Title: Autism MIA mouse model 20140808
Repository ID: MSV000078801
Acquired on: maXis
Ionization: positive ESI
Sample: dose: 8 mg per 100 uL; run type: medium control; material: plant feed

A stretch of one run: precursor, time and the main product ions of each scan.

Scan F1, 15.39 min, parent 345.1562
109.0678 | 40; 158.9943 | 62; 177.0561 | 46; 265.0747 | 39; 293.0826 | 45; 294.0572 | 41; 320.0796 | 70; 325.2062 | 40; 343.0708 | 56; 345.1516 | 100

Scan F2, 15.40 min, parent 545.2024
147.0425 | 10; 204.0995 | 10; 358.4236 | 8; 428.8853 | 9; 429.0398 | 9; 498.4968 | 10; 500.5667 | 8; 507.5013 | 11; 543.1830 | 10; 545.1983 | 100

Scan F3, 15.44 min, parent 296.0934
181.0885 | 88; 191.0143 | 100; 195.0571 | 92; 219.2093 | 91; 239.2393 | 95; 255.0538 | 98; 256.0821 | 92; 273.0546 | 95; 278.8497 | 92; 284.0182 | 92

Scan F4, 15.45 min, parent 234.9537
119.9623 | 18; 164.9230 | 17; 168.9358 | 18; 173.0068 | 21; 173.0277 | 17; 177.0527 | 35; 184.0286 | 19; 203.0288 | 17; 223.7887 | 19; 234.9521 | 100

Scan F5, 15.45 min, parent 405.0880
158.9935 | 88; 175.0359 | 93; 256.0854 | 87; 337.0591 | 83; 348.0856 | 73; 368.7392 | 74; 371.0726 | 73; 375.9081 | 91; 384.0654 | 74; 403.2133 | 100

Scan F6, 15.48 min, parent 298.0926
133.0282 | 72; 161.0986 | 48; 173.0580 | 48; 212.9219 | 50; 252.0717 | 52; 252.1222 | 48; 258.0689 | 57; 261.0586 | 54; 281.0877 | 100; 287.0632 | 68

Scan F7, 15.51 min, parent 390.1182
97.9896 | 58; 156.9301 | 56; 193.0123 | 70; 289.0828 | 87; 305.0272 | 64; 308.0812 | 60; 341.0065 | 64; 354.8931 | 100; 365.1914 | 61; 390.1187 | 91

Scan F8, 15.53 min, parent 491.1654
191.0582 | 51; 224.0324 | 51; 248.0207 | 64; 268.9356 | 57; 374.8056 | 54; 397.0870 | 68; 423.0377 | 53; 429.1677 | 53; 489.1405 | 57; 491.1605 | 100

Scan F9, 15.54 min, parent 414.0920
170.9643 | 71; 255.0656 | 100; 281.2094 | 63; 312.0555 | 77; 364.0711 | 57; 381.1626 | 57; 394.1082 | 60; 403.1342 | 59; 411.1606 | 59; 411.8143 | 63

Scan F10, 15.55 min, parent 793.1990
175.0349 | 37; 241.0664 | 44; 285.0918 | 45; 319.0805 | 41; 449.1016 | 37; 521.0959 | 39; 559.1510 | 39; 661.0299 | 40; 775.1893 | 81; 793.2009 | 100

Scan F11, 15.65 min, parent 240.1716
164.0352 | 34; 179.0441 | 27; 196.1391 | 28; 200.0470 | 35; 208.0816 | 33; 213.0311 | 27; 230.0744 | 30; 234.9054 | 33; 238.1078 | 29; 240.1695 | 100

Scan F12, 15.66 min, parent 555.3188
204.1037 | 60; 309.0248 | 38; 370.8732 | 42; 379.0805 | 39; 407.1579 | 40; 436.7743 | 39; 460.1316 | 48; 466.1541 | 40; 516.2356 | 38; 555.3157 | 100

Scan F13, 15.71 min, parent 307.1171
128.9811 | 33; 201.0053 | 85; 214.2378 | 37; 219.0198 | 42; 252.0466 | 33; 275.0890 | 62; 287.0668 | 34; 288.0717 | 49; 291.0197 | 32; 307.1159 | 100

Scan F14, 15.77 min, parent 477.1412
327.0857 | 100; 342.0655 | 38; 357.0934 | 52; 358.0983 | 55; 358.7928 | 30; 381.0916 | 55; 382.1022 | 36; 411.1124 | 54; 423.1058 | 42; 475.1494 | 48

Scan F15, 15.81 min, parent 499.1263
177.1117 | 3; 208.2306 | 4; 208.9660 | 4; 209.1492 | 3; 212.0914 | 3; 261.0735 | 100; 262.0748 | 17; 459.3848 | 4; 461.7538 | 4; 499.1206 | 15

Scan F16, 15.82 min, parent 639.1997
209.0034 | 20; 331.0786 | 100; 332.0809 | 46; 371.1333 | 20; 382.8068 | 22; 392.8219 | 23; 523.3088 | 22; 523.6592 | 22; 526.3434 | 21; 539.9876 | 23

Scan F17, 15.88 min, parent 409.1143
101.1211 | 25; 160.9899 | 23; 234.2137 | 26; 238.8417 | 25; 351.1779 | 26; 352.1625 | 26; 353.0813 | 27; 357.0389 | 26; 388.1136 | 23; 409.1085 | 100

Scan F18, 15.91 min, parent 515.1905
155.1063 | 32; 181.0537 | 29; 223.0126 | 35; 271.0581 | 45; 285.1287 | 32; 340.8342 | 29; 367.0947 | 41; 429.1800 | 31; 447.8127 | 30; 515.1887 | 100

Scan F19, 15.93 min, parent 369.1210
95.0180 | 54; 133.0423 | 54; 141.0701 | 46; 144.0734 | 47; 147.0502 | 43; 151.0759 | 47; 181.9917 | 49; 258.2383 | 48; 351.1038 | 63; 369.1205 | 100

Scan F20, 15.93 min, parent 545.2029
226.0137 | 73; 352.3609 | 74; 428.8382 | 90; 444.2005 | 74; 463.1146 | 73; 498.5016 | 82; 501.9341 | 76; 537.2511 | 81; 543.1846 | 83; 543.2314 | 100

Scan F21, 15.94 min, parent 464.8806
161.0608 | 19; 286.0455 | 22; 287.0538 | 100; 288.0607 | 23; 326.1252 | 16; 389.0455 | 18; 407.0256 | 16; 411.0522 | 17; 427.3773 | 16; 463.0855 | 22

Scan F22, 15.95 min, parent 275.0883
149.0560 | 29; 158.9284 | 37; 198.9582 | 31; 199.9288 | 40; 216.9397 | 43; 234.9526 | 100; 235.9521 | 32; 257.9672 | 33; 266.0790 | 36; 273.1682 | 38

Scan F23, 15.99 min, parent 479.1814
103.9487 | 21; 255.0674 | 38; 270.7063 | 22; 285.0695 | 40; 374.0781 | 21; 407.4948 | 23; 423.1020 | 22; 452.2171 | 22; 463.1612 | 39; 479.1822 | 100

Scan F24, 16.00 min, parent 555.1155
177.0569 | 40; 255.0647 | 46; 271.1714 | 29; 285.0744 | 92; 307.0597 | 95; 346.1682 | 29; 453.9832 | 29; 495.0066 | 27; 553.2343 | 30; 555.1096 | 100

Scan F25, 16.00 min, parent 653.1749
137.0617 | 5; 145.0571 | 5; 255.0638 | 7; 285.0733 | 6; 331.0814 | 100; 332.0817 | 11; 333.0882 | 7; 556.6190 | 5; 603.7798 | 5; 653.1707 | 33

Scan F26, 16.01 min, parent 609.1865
151.0856 | 26; 255.0676 | 45; 301.0704 | 100; 302.0745 | 70; 463.1223 | 89; 464.1300 | 30; 485.0674 | 37; 503.1250 | 26; 516.1453 | 34; 567.5872 | 28

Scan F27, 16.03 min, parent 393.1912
133.1043 | 48; 177.0496 | 48; 178.0715 | 71; 255.0695 | 100; 270.0624 | 58; 304.0524 | 49; 319.0914 | 50; 337.0720 | 55; 368.8756 | 66; 377.9001 | 59

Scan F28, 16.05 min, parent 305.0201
114.0612 | 23; 142.0640 | 26; 157.0126 | 23; 198.0968 | 24; 201.0095 | 44; 255.0641 | 100; 260.0634 | 23; 267.0572 | 23; 285.0782 | 59; 294.1188 | 23

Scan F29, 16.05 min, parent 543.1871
106.0726 | 76; 177.0542 | 97; 251.9581 | 80; 255.0689 | 88; 256.0643 | 93; 299.0260 | 84; 464.8838 | 93; 507.4927 | 100; 541.0674 | 84; 541.2658 | 85

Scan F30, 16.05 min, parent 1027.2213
255.0632 | 15; 277.0483 | 13; 423.0692 | 9; 481.1127 | 16; 503.1160 | 16; 503.1546 | 10; 525.0989 | 100; 526.1070 | 22; 820.6273 | 9; 951.0508 | 10

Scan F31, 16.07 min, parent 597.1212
129.0533 | 48; 146.0770 | 37; 155.0944 | 39; 255.0706 | 42; 331.0866 | 100; 335.0339 | 53; 351.1111 | 37; 573.2569 | 52; 589.7756 | 43; 591.7348 | 37

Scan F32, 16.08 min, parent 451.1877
155.8061 | 75; 163.1525 | 73; 201.0638 | 74; 255.0655 | 85; 271.0502 | 100; 285.0851 | 69; 321.1924 | 78; 368.7046 | 69; 380.4410 | 69; 392.8460 | 75

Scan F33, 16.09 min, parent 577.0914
109.1217 | 34; 255.0661 | 40; 273.0545 | 34; 292.1672 | 34; 329.0851 | 39; 405.1109 | 52; 479.8137 | 40; 500.1350 | 37; 574.1375 | 34; 577.0858 | 100

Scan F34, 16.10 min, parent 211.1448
124.9746 | 34; 138.9589 | 20; 159.0351 | 24; 169.0349 | 21; 175.1164 | 20; 175.1400 | 20; 189.0282 | 20; 191.0279 | 20; 191.9375 | 24; 211.1452 | 100

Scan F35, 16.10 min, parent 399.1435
177.0509 | 100; 205.0656 | 72; 218.9472 | 68; 219.0178 | 85; 237.0317 | 71; 352.6705 | 65; 377.8073 | 70; 378.9022 | 65; 390.7828 | 71; 397.3646 | 74

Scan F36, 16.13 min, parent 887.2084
205.0656 | 10; 207.0650 | 11; 271.0622 | 18; 272.0604 | 12; 293.0410 | 10; 455.0935 | 100; 456.0953 | 32; 457.0982 | 10; 473.1089 | 12; 565.0616 | 11

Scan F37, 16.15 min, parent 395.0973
139.0174 | 25; 235.0850 | 24; 241.0908 | 26; 271.0567 | 29; 272.0004 | 27; 317.0547 | 23; 359.8896 | 27; 393.1413 | 25; 393.1939 | 51; 395.0962 | 100

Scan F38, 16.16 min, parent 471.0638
145.0450 | 44; 177.0600 | 47; 207.0639 | 43; 271.0600 | 100; 272.0670 | 51; 327.0178 | 51; 345.0348 | 54; 433.1170 | 69; 446.8479 | 46; 471.0630 | 44

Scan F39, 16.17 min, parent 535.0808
271.0594 | 35; 285.0761 | 100; 287.0518 | 24; 327.0195 | 25; 345.0240 | 36; 363.0400 | 19; 401.8414 | 18; 449.6832 | 21; 456.7289 | 17; 533.3254 | 19

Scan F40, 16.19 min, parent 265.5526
98.9740 | 100; 114.9678 | 88; 139.0153 | 81; 190.1439 | 82; 204.9177 | 97; 206.0896 | 83; 224.0415 | 94; 236.0330 | 96; 254.0443 | 96; 255.0646 | 88

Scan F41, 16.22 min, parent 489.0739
255.0630 | 76; 271.0615 | 100; 272.0605 | 69; 427.1715 | 43; 428.8516 | 52; 437.6642 | 44; 442.9687 | 44; 446.8602 | 45; 464.8752 | 67; 468.1529 | 52

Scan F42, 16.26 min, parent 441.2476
62.0376 | 19; 131.0835 | 20; 202.0494 | 22; 253.0566 | 20; 278.0965 | 33; 359.1585 | 21; 427.4473 | 19; 439.0795 | 19; 439.1197 | 24; 441.2415 | 100

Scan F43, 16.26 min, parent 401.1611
147.0426 | 91; 195.0378 | 88; 223.0603 | 94; 253.1118 | 91; 294.1223 | 87; 322.1023 | 100; 331.2312 | 87; 332.1005 | 94; 345.8983 | 96; 385.1107 | 94

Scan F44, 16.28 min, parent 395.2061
158.1037 | 15; 231.0320 | 15; 314.1066 | 28; 327.1013 | 53; 336.1050 | 30; 343.1111 | 34; 344.1736 | 18; 354.8861 | 16; 393.1903 | 27; 395.2016 | 100

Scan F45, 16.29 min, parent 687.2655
284.1493 | 64; 386.9476 | 67; 438.1328 | 63; 501.1594 | 69; 501.2128 | 62; 511.1648 | 66; 512.9471 | 67; 547.5347 | 68; 655.2235 | 100; 684.6640 | 66

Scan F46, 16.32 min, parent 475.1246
133.0653 | 16; 152.0775 | 23; 173.0801 | 15; 271.0612 | 100; 272.0630 | 21; 332.0969 | 17; 348.6560 | 15; 360.0902 | 15; 437.8576 | 15; 459.9699 | 17

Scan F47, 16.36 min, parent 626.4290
129.0490 | 75; 177.0275 | 46; 335.9540 | 53; 359.1061 | 48; 387.1747 | 47; 401.1608 | 100; 463.6718 | 51; 520.2169 | 56; 569.5514 | 53; 626.4276 | 67

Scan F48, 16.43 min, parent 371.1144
134.0744 | 62; 147.0474 | 80; 158.1136 | 65; 308.0294 | 69; 313.0146 | 64; 320.0799 | 66; 321.2374 | 61; 355.1067 | 100; 360.3733 | 65; 368.8750 | 60

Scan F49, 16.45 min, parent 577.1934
102.0675 | 33; 175.0365 | 53; 207.0634 | 100; 263.0637 | 35; 454.4580 | 35; 459.0700 | 34; 479.1303 | 36; 497.7674 | 38; 530.1566 | 36; 577.1904 | 76

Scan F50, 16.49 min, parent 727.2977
97.0332 | 49; 167.0471 | 45; 426.1526 | 57; 468.1324 | 100; 469.1318 | 70; 475.0854 | 58; 483.1219 | 49; 525.1142 | 96; 655.9209 | 53; 677.1480 | 46

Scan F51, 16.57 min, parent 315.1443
204.0098 | 29; 223.9372 | 29; 252.0937 | 30; 255.0624 | 42; 255.9961 | 32; 276.9080 | 64; 278.1294 | 28; 294.9203 | 100; 312.9280 | 31; 315.1404 | 38

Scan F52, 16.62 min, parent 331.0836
126.0544 | 51; 136.0645 | 54; 167.0741 | 47; 193.1229 | 47; 249.1098 | 100; 251.9452 | 50; 252.1347 | 50; 282.8828 | 48; 289.2542 | 68; 299.9079 | 53

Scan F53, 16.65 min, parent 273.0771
140.9611 | 35; 158.0660 | 41; 198.9271 | 39; 216.9402 | 50; 225.0847 | 32; 232.9282 | 40; 234.9513 | 100; 252.9662 | 48; 256.1076 | 32; 268.0266 | 34

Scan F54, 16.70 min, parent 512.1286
152.9887 | 50; 182.0292 | 57; 223.0690 | 68; 301.0686 | 51; 331.0795 | 54; 333.0897 | 100; 352.1890 | 55; 437.0902 | 50; 462.1219 | 52; 497.5276 | 61

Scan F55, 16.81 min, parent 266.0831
162.9875 | 74; 180.9576 | 97; 203.0791 | 75; 221.9241 | 88; 228.9206 | 77; 235.0671 | 74; 246.1202 | 78; 248.0868 | 85; 251.1103 | 78; 259.0861 | 100

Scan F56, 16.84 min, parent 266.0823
131.0699 | 89; 134.9788 | 91; 143.9502 | 92; 167.0293 | 89; 215.0420 | 94; 216.0368 | 97; 233.9828 | 89; 245.0916 | 92; 248.9365 | 92; 255.0585 | 100

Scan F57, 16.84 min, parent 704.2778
138.0649 | 70; 207.0742 | 73; 433.1741 | 73; 463.2005 | 72; 495.7330 | 73; 508.2549 | 72; 544.6204 | 72; 614.7428 | 80; 647.2248 | 79; 693.2521 | 100

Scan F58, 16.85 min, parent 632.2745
263.0629 | 39; 279.0559 | 31; 374.7098 | 42; 423.0916 | 63; 543.2431 | 44; 551.2421 | 83; 551.7386 | 43; 553.2458 | 33; 619.8126 | 33; 632.2657 | 100

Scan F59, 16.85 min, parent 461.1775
124.0373 | 38; 168.0178 | 47; 183.0559 | 41; 255.0674 | 100; 271.0471 | 36; 271.0995 | 41; 278.0567 | 36; 281.1521 | 43; 286.0937 | 43; 412.2185 | 36

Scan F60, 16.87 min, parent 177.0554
106.9909 | 29; 125.9965 | 30; 130.9993 | 22; 131.0471 | 34; 135.0874 | 22; 140.9827 | 23; 144.0051 | 29; 156.9634 | 100; 166.9496 | 26; 174.9796 | 25
